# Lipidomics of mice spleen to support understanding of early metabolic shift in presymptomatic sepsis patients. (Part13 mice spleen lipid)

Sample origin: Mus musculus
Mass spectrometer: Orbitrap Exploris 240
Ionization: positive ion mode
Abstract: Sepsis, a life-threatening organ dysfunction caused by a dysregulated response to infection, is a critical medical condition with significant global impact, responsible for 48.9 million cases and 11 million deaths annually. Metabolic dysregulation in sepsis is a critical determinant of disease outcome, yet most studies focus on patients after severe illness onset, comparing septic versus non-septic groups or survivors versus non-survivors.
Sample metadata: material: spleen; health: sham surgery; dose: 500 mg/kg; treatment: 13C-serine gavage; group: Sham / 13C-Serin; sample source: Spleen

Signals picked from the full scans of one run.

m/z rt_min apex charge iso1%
964.301 13.38 4.2e5 - -
717.685 13.38 3.9e5 - -
812.933 13.38 3.9e5 - -
885.715 13.38 3.9e5 - -
1227.404 13.38 3.4e5 - -
786.914 13.38 3.4e5 - -
939.700 13.38 3.4e5 - -
568.567 13.38 3.3e5 - -
875.645 13.38 3.1e5 - -
892.539 13.38 3.0e5 - -
587.549 13.38 2.9e5 - -
985.935 13.38 2.9e5 - -
856.681 13.38 2.8e5 - -
906.670 13.38 2.5e5 - -
1051.154 13.39 1.2e6 1 73
638.656 13.39 1.2e6 1 45
985.731 13.39 5.7e5 - -
1256.189 13.39 4.9e5 1 65
610.625 13.39 4.4e5 - -
812.101 13.39 3.9e5 - -
1133.276 13.39 3.9e5 - -
996.941 13.39 3.5e5 - -
817.487 13.39 2.9e5 - -
717.538 13.39 2.7e5 - -
528.411 13.39 2.4e5 - -
1072.234 13.40 2.6e6 1 95
1138.252 13.40 2.5e6 1 49
1050.154 13.40 1.0e6 - -
1066.134 13.40 9.6e5 1 71
802.632 13.40 7.4e5 1 63
1164.283 13.40 7.3e5 - -
1027.181 13.40 5.0e5 1 94
1020.558 13.40 4.9e5 - -
1008.748 13.40 4.2e5 - -
1020.759 13.40 3.7e5 - -
816.047 13.40 2.7e5 - -
1086.250 13.41 2.0e6 1 93
758.222 13.41 1.9e6 1 73
802.573 13.41 1.2e6 1 61
1198.218 13.41 1.1e6 1 51
1049.155 13.41 8.1e5 - -
1065.134 13.41 6.8e5 - -
840.651 13.41 4.5e5 - -
1008.548 13.41 4.5e5 - -
853.302 13.41 3.9e5 - -
833.952 13.41 3.8e5 - -
770.605 13.41 3.5e5 - -
937.125 13.41 3.5e5 1 80
843.797 13.41 3.1e5 - -
1020.156 13.41 3.1e5 - -
997.541 13.41 2.8e5 - -
843.965 13.41 2.7e5 - -
1237.262 13.41 2.7e5 - -
1227.908 13.41 2.6e5 - -
1241.918 13.41 2.3e5 2 143
1032.367 13.41 2.2e5 - -
804.591 13.42 2.2e6 1 53
799.669 13.42 1.3e6 - -
800.268 13.42 6.4e5 1 71
904.671 13.42 4.7e5 - -
824.554 13.42 4.4e5 1 60
662.572 13.42 4.1e5 - -
1032.169 13.42 3.6e5 - -
1285.700 13.42 3.3e5 - -
826.571 13.42 2.9e5 - -
1300.211 13.42 2.8e5 - -
1271.188 13.42 2.8e5 - -
742.271 13.42 2.8e5 - -
804.490 13.43 4.2e5 - -
671.224 13.43 3.5e5 - -
872.649 13.43 3.4e5 - -
818.194 13.43 3.3e5 - -
1043.976 13.43 3.1e5 - -
1066.992 13.43 3.0e5 - -
1314.470 13.43 3.0e5 - -
1008.949 13.43 2.9e5 - -
819.193 13.43 2.9e5 - -
672.222 13.43 2.5e5 - -
870.142 13.43 2.5e5 - -
774.637 13.44 2.4e6 1 52
649.517 13.44 1.2e6 1 35
644.561 13.44 7.9e5 1 42
665.492 13.44 5.9e5 - -
670.223 13.44 4.5e5 - -
1066.792 13.44 4.3e5 - -
1043.775 13.44 4.0e5 - -
627.535 13.44 3.6e5 - -
1055.585 13.44 3.4e5 - -
1055.183 13.44 3.2e5 - -
1329.226 13.44 2.7e5 - -
1329.484 13.44 2.7e5 - -
1300.461 13.44 2.6e5 - -
1285.951 13.44 2.4e5 - -
866.664 13.45 2.1e6 1 58
970.297 13.45 5.4e5 1 50
1055.384 13.45 3.6e5 - -
1067.194 13.45 3.4e5 - -
1054.982 13.45 2.9e5 - -
1343.743 13.45 2.7e5 - -
1078.601 13.45 2.6e5 - -
767.147 13.45 2.5e5 - -
1101.616 13.46 3.0e5 - -
911.345 13.46 2.8e5 3 119
767.289 13.46 2.7e5 - -
274.274 13.46 2.1e5 - -
792.021 13.47 3.9e5 - -
670.577 13.47 3.7e5 - -
675.533 13.47 3.5e5 - -
892.166 13.47 3.2e5 - -
1078.398 13.47 2.7e5 - -
1101.415 13.47 2.5e5 - -
931.028 13.47 2.5e5 - -
784.160 13.47 2.4e5 - -
473.377 13.47 2.1e5 - -
368.425 13.48 7.1e5 - -
879.159 13.48 4.0e5 1 42
1101.819 13.48 3.9e5 - -
930.691 13.48 3.5e5 - -
580.567 13.48 3.4e5 - -
783.872 13.48 3.0e5 - -
882.156 13.48 2.4e5 - -
1090.409 13.48 2.2e5 - -
1155.183 13.48 2.2e5 - -
989.189 13.49 2.5e6 - -
1005.166 13.49 2.5e6 1 89
967.212 13.49 1.8e6 1 97
1163.284 13.49 8.6e5 - -
1176.290 13.49 8.5e5 1 88
1011.251 13.49 5.3e5 - -
1084.345 13.49 5.0e5 1 82
1010.250 13.49 4.9e5 - -
718.610 13.49 4.0e5 1 57
1141.202 13.49 3.9e5 1 84
1025.262 13.49 3.8e5 - -
878.160 13.49 3.2e5 - -
792.166 13.49 3.2e5 - -
682.487 13.49 2.8e5 - -
950.039 13.49 2.7e5 - -
758.855 13.49 2.7e5 - -
1358.004 13.49 2.6e5 - -
432.280 13.49 2.5e5 - -
1124.834 13.49 2.3e5 - -
1118.223 13.50 7.0e5 - -
1120.223 13.50 6.3e5 1 75
1175.282 13.50 5.2e5 - -
921.186 13.50 4.6e5 - -
1157.183 13.50 4.0e5 1 62
1078.800 13.50 3.9e5 - -
950.202 13.50 3.7e5 1 53
1174.285 13.50 3.3e5 - -
1136.436 13.50 3.3e5 - -
1156.184 13.50 3.1e5 - -
964.781 13.50 2.8e5 - -
704.559 13.50 2.6e5 - -
610.184 13.50 2.5e5 - -
1113.225 13.50 2.3e5 - -
850.669 13.52 2.2e6 1 53
848.272 13.52 8.1e5 1 86
800.602 13.52 3.6e5 - -
1125.237 13.52 3.0e5 - -
702.414 13.52 2.7e5 - -
969.733 13.52 2.6e5 - -
361.366 13.52 2.2e5 - -
863.288 13.53 1.4e6 1 75
862.288 13.53 1.4e6 - -
998.292 13.53 8.3e5 1 90
569.433 13.53 3.8e5 - -
1341.336 13.53 2.8e5 1 95
684.203 13.53 2.7e5 - -
624.557 13.53 2.6e5 - -
979.395 13.53 2.4e5 - -
629.511 13.53 2.1e5 - -
980.333 13.54 1.7e6 1 93
817.193 13.54 1.6e6 1 73
548.504 13.54 1.1e6 1 38
945.200 13.54 1.1e6 1 73
685.436 13.54 9.1e5 - -
931.222 13.54 6.7e5 1 60
930.224 13.54 5.8e5 - -
707.501 13.54 4.6e5 - -
929.222 13.54 4.4e5 - -
1285.274 13.54 4.3e5 1 92
951.288 13.54 4.3e5 - -
1255.281 13.54 3.9e5 - -
1222.249 13.54 2.8e5 1 121
1225.247 13.54 2.3e5 - -
1446.159 13.54 2.3e5 1 123
691.528 13.55 6.3e5 - -
686.573 13.55 6.1e5 - -
667.527 13.55 4.7e5 - -
1387.193 13.55 4.4e5 1 119
1284.274 13.55 2.9e5 - -
730.574 13.56 2.4e6 1 55
1058.255 13.56 1.2e6 1 103
908.279 13.56 1.1e6 - -
1115.319 13.56 6.4e5 - -
1008.355 13.57 2.2e6 1 101
1007.343 13.57 1.1e6 - -
909.280 13.57 1.1e6 1 89
752.559 13.57 7.3e5 - -
